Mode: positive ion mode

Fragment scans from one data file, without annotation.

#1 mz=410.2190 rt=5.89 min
strong (>30%): 410.2190

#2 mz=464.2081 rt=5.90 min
strong (>30%): 339.0404

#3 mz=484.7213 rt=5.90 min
strong (>30%): 237.0283 279.0383 339.0414
medium (5-30%): 79.0217 95.0855 219.0174 261.0286 321.0494 403.2057 425.3394 442.2098 442.7144 464.2059

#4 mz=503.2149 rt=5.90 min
strong (>30%): 279.0391 339.0420
medium (5-30%): 79.0216 92.0245 92.0304 219.0179 237.0283 261.0288 273.1846 287.2008 321.0492 442.2102 442.7131

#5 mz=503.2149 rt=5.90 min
strong (>30%): 237.0281 279.0383 339.0419
medium (5-30%): 79.0218 92.0244 92.0309 219.0178 261.0268 287.2006 321.0492 442.2107

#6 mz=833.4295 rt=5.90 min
strong (>30%): 92.0277 789.4289 833.4238

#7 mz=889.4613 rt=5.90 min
strong (>30%): 828.4758 829.4792 889.4635
medium (5-30%): 444.2327

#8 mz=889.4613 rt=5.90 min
strong (>30%): 79.0216
medium (5-30%): 469.3311

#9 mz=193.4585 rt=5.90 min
strong (>30%): 58.0657 59.0497 135.0439
medium (5-30%): 61.0113 78.0139 79.0214 111.9681 129.9788 152.9500 170.9578

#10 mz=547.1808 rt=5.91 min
strong (>30%): 286.0474 301.0711
weak (<5%): 547.1812

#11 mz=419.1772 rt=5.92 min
strong (>30%): 92.0245 92.0310 341.1626 359.1741

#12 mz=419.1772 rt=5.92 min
strong (>30%): 341.1623 359.1726

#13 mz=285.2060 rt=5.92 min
strong (>30%): 249.1860

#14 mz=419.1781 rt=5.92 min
strong (>30%): 285.2065 303.2169 325.1998 419.1781

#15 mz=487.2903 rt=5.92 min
strong (>30%): 311.1344 487.2903

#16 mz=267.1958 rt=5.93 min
strong (>30%): 249.1853 267.1958

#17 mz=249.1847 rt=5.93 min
strong (>30%): 184.9771 187.0013 188.9974 217.1192

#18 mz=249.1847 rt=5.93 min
strong (>30%): 88.9526 184.9767 187.0012 188.9972

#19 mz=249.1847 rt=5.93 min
strong (>30%): 88.9528 92.0286 184.9774 187.0016 188.9250 188.9974

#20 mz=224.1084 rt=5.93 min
strong (>30%): 62.0193
medium (5-30%): 55.9352 61.0114 71.9299 72.9379 79.0219 90.9482 105.9173 113.9639 131.9747 134.9564 136.9359 141.9589 150.9512 151.9595 152.9668 154.9475 155.9748 156.9832 159.9694 168.9619 177.9568 179.9545 200.9723
weak (<5%): 107.9510 108.9582 118.9250 132.9588 156.9630 161.9439 172.9586 196.9574

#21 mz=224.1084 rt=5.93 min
strong (>30%): 62.0191
medium (5-30%): 55.9350 61.0113 71.9299 72.9376 79.0218 90.9477 105.9170 113.9638 118.9248 131.9743 134.9560 141.9582 150.9510 151.9589 152.9664 154.9466 155.9748 156.9826 159.9691 177.9564 179.9538 196.9566 200.9722
weak (<5%): 108.9584 123.9271 125.9610 132.9587 134.9194 136.9353 156.9621 159.9459 161.9434 168.9612 172.9578 174.9925

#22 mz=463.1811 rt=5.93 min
strong (>30%): 92.0293 245.0480 267.0695 385.1697

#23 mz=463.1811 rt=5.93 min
strong (>30%): 245.0479 267.0687 285.0801 367.1567 385.1681

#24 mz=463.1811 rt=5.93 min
strong (>30%): 267.0684 285.0777 385.1664

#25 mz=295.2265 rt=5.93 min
strong (>30%): 295.1794

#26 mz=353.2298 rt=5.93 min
strong (>30%): 353.2310

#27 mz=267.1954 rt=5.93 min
strong (>30%): 62.0189 64.0149 79.0216 107.0494 225.9392

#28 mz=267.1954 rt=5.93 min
strong (>30%): 64.0147 249.1842

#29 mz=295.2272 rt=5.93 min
strong (>30%): 295.2273

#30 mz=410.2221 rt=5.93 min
strong (>30%): 92.0253 92.0318 369.1950 387.2059
medium (5-30%): 351.1860
